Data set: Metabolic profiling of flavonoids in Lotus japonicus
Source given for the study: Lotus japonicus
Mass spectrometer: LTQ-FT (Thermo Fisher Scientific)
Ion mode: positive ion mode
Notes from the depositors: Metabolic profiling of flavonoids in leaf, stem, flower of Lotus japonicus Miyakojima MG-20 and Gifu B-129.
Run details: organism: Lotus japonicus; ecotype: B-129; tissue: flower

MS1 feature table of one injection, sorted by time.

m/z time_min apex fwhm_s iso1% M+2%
520.2215 19.74 4.8e5 14 - -
277.1393 19.75 8.2e5 25 - -
538.1916 19.75 6.1e5 25 18 -
536.2448 19.75 1.8e5 20 - -
408.6383 19.76 2.8e5 3 - -
519.2182 19.78 2.2e6 13 - -
259.6092 19.78 1.9e5 13 - -
298.0685 19.81 2.0e5 4 - -
546.1779 19.83 1.8e5 27 56 -
260.1139 19.84 6.6e6 3 - -
298.0686 19.86 2.1e5 9 - -
378.0335 19.87 1.3e5 3 - -
260.1122 19.96 3.0e6 3 1 -
282.0941 19.96 1.6e6 3 - -
416.6249 20.05 1.5e5 3 - -
609.2652 20.08 2.3e5 3 - -
261.1157 20.13 2.4e5 3 - -
283.0970 20.14 1.2e5 3 - -
298.0686 20.17 2.2e5 3 - -
260.1120 20.21 1.0e6 3 - -
260.1118 20.30 1.4e6 3 - -
260.1110 20.36 1.1e6 3 - -
260.1145 20.42 1.1e6 3 - -
1123.6325 20.42 4.3e5 4 - -
609.2710 20.56 1.9e5 3 - -
261.1155 20.61 1.5e5 3 - -
260.1126 20.75 1.1e6 3 - -
260.1132 20.81 9.8e5 3 10 -
260.1143 20.89 8.2e5 3 - -
378.0364 20.92 1.5e5 3 - -
271.1893 20.94 1.9e5 3 - -
271.1875 21.00 1.3e5 3 - -
1123.6051 21.10 4.3e5 6 - -
261.1135 21.10 1.6e5 3 - -
260.1134 21.16 6.8e5 3 - -
609.2676 21.22 1.7e5 3 3 -
282.0947 21.25 1.4e5 3 - -
260.1123 21.32 7.6e5 5 - -
1124.6153 21.36 1.3e5 4 - -
260.1136 21.43 7.7e5 3 - -
271.1887 21.43 1.4e5 3 - -
260.1126 21.49 9.3e5 3 - -
378.0368 21.53 1.6e5 3 - -
1123.6078 21.58 3.9e5 4 - -
282.0939 21.63 1.5e5 3 - -
261.1127 21.77 1.2e5 5 - -
609.2683 21.83 1.6e5 3 - -
1123.6087 21.90 3.6e5 2 - -
260.1112 21.94 7.4e5 3 12 -
282.0956 22.00 2.3e5 3 - -
260.1138 22.02 6.8e5 3 - -
1123.6112 22.08 4.1e5 3 - -
1123.6395 22.13 4.7e5 4 - -
609.3056 22.19 2.1e5 6 - -
260.1125 22.33 3.1e5 4 4 -
260.1123 22.46 3.7e5 3 - -
376.0385 22.55 1.4e5 6 - -
609.2685 22.65 1.8e5 3 - -
260.1139 22.66 4.9e5 3 - -
1123.6408 22.68 6.8e5 6 - -
550.7140 22.68 3.5e5 4 - -
1123.6120 22.72 2.8e5 3 - -
549.2121 22.72 2.5e5 3 - -
279.1474 22.74 3.1e6 3 - -
550.2092 22.74 2.4e5 22 - -
280.1569 22.75 3.4e5 4 - -
523.2496 22.76 1.6e6 14 24 3
542.2230 22.76 3.7e5 22 55 -
424.1812 22.76 1.4e5 13 34 -
261.6249 22.76 1.3e5 13 - -
1123.6328 22.77 3.8e5 4 - -
672.7837 22.77 3.2e5 18 62 -
300.0842 22.79 1.8e5 16 - -
285.1104 22.80 3.9e5 4 - -
279.1549 22.80 7.2e5 19 - -
284.1103 22.80 4.7e5 19 - -
545.2314 22.82 5.3e5 17 24 -
540.2762 22.82 1.3e5 19 21 -
609.2805 22.95 2.9e5 440 - -
534.2339 22.95 2.1e5 3 - -
1125.6832 22.96 2.0e5 142 - -
376.0386 23.04 1.8e5 3 - -
550.1947 23.06 2.7e5 5 - -
1123.6761 23.06 6.5e5 278 - -
609.2667 23.10 1.4e5 3 - -
1123.6391 23.12 5.8e5 3 - -
1123.6463 23.21 6.4e5 3 - -
609.2695 23.43 1.6e5 3 - -
609.2718 23.49 1.7e5 3 - -
1123.6331 23.56 4.0e5 3 - -
1124.6261 23.60 4.1e5 4 - -
260.1093 23.68 4.8e5 4 - -
1123.6390 23.71 4.7e5 6 - -
609.2650 23.71 1.8e5 3 - -
260.1131 23.73 5.4e5 3 16 -
235.1792 23.82 1.8e5 3 - -
260.1122 23.96 5.0e5 3 - -
609.2716 23.96 2.0e5 3 - -
1123.6483 24.01 5.2e5 8 - -
249.2031 24.01 2.0e5 2 - -
271.1853 24.04 1.3e5 5 - -
260.1133 24.07 3.9e5 3 - -
282.0925 24.18 1.4e5 3 - -
1123.6374 24.21 4.4e5 5 - -
271.1878 24.21 1.7e5 3 - -
609.2681 24.29 1.7e5 6 - -
1125.6469 24.32 1.5e5 3 - -
773.2129 24.35 2.4e5 8 39 9
609.2701 24.40 1.3e5 3 31 -
1118.7213 24.49 1.3e5 102 - -
1123.6349 24.50 6.3e5 9 - -
235.1827 24.50 1.8e5 3 - -
279.1527 24.56 1.6e5 3 - -
1123.6412 24.64 3.6e5 2 62 -
205.0970 24.64 1.8e5 4 - -
205.0994 24.68 1.0e7 3 0 -
1305.7837 24.69 1.3e5 15 77 35
409.1869 24.70 2.7e5 12 - -
205.1005 24.71 1.1e7 4 - -
1123.6434 24.71 3.9e5 5 - -
766.2660 24.78 1.3e5 8 42 8
205.0967 24.82 7.9e6 3 - -
1139.6495 24.84 1.6e5 44 - -
1124.6081 24.87 2.7e5 5 - -
378.0355 24.93 1.7e5 3 - -
609.2662 25.05 2.0e5 3 34 -
205.0987 25.07 3.7e5 3 - -
260.1137 25.07 3.2e5 2 - -
609.2706 25.13 1.2e5 4 - -
609.2720 25.30 1.4e5 3 - -
609.2681 25.35 1.5e5 3 - -
1123.6381 25.37 5.6e5 6 - -
260.1147 25.37 3.5e5 3 - -
277.1399 25.37 1.6e5 3 - -
609.2694 25.40 1.2e5 3 - -
609.2558 25.48 1.8e5 5 - -
260.1131 25.51 3.6e5 3 - -
1125.6143 25.54 1.4e5 3 - -
609.2671 25.59 2.3e5 3 - -
1125.6365 25.59 1.7e5 4 - -
609.2660 25.65 1.7e5 3 32 -
1123.6467 25.79 5.3e5 2 - -
609.2714 25.95 2.1e5 3 - -
271.1886 25.99 1.6e5 3 - -
609.2692 26.04 1.6e5 4 - -
260.1011 26.07 3.8e5 3 - -
627.1552 26.08 1.4e5 9 - -
579.1494 26.09 2.6e5 11 - -
260.1109 26.29 3.3e5 4 2 -
609.2710 26.31 2.0e5 3 - -
627.1553 26.58 4.5e5 8 31 6
1123.6479 26.59 4.6e5 2 - -
609.2726 26.59 1.2e5 3 - -
1123.6190 26.62 4.1e5 2 - -
363.1388 26.64 1.2e5 3 - -
249.2074 26.76 2.4e5 4 - -
1123.6343 26.78 4.3e5 4 - -
609.2688 26.78 1.7e5 3 - -
609.2695 26.82 1.4e5 8 - -
277.1375 27.01 1.3e5 4 - -
609.2671 27.03 1.6e5 3 - -
741.2231 27.07 1.8e5 8 39 -
1123.6312 27.11 5.4e5 7 - -
260.1133 27.12 2.8e5 3 - -
1125.6508 27.12 1.6e5 3 - -
260.1143 27.17 2.4e5 3 - -
609.2678 27.18 1.2e5 3 - -
1123.6358 27.25 4.7e5 2 - -
433.1336 27.32 1.8e5 9 20 -
271.1878 27.39 1.3e5 3 - -
1123.7282 27.42 5.7e5 3 - -
368.0952 27.43 1.7e5 9 - -
597.1812 27.49 2.1e5 10 28 -
363.1397 27.50 2.1e5 11 16 -
1123.6461 27.51 7.2e5 2 - -
260.1139 27.51 3.2e5 3 - -
271.1877 27.51 1.7e5 3 - -
235.1780 27.51 1.7e5 3 - -
406.1634 27.53 1.4e5 3 - -
611.1605 27.55 1.8e5 9 30 -
346.1129 27.56 2.9e5 9 - -
773.2130 27.71 9.2e5 9 36 10
795.1950 27.71 1.5e5 10 34 10
1123.6465 27.75 5.5e5 4 - -
271.1900 27.75 2.1e5 3 - -
378.0285 27.86 1.3e5 5 - -
609.2701 27.87 1.4e5 5 - -
1123.6766 27.92 7.3e5 354 - -
264.1440 27.94 2.6e5 12 13 -
1123.6128 27.98 3.1e5 3 - -
1123.7296 28.00 3.6e5 3 - -
609.2719 28.08 2.3e5 3 - -
286.1264 28.22 1.5e5 3 - -
271.1888 28.22 1.4e5 3 - -
224.1874 28.22 1.2e5 4 - -
1123.6320 28.31 9.3e5 3 - -
1124.6797 28.31 6.1e5 237 - -
609.2658 28.31 2.6e5 3 - -
235.1814 28.44 2.0e5 3 - -
1125.6833 28.44 1.9e5 239 - -
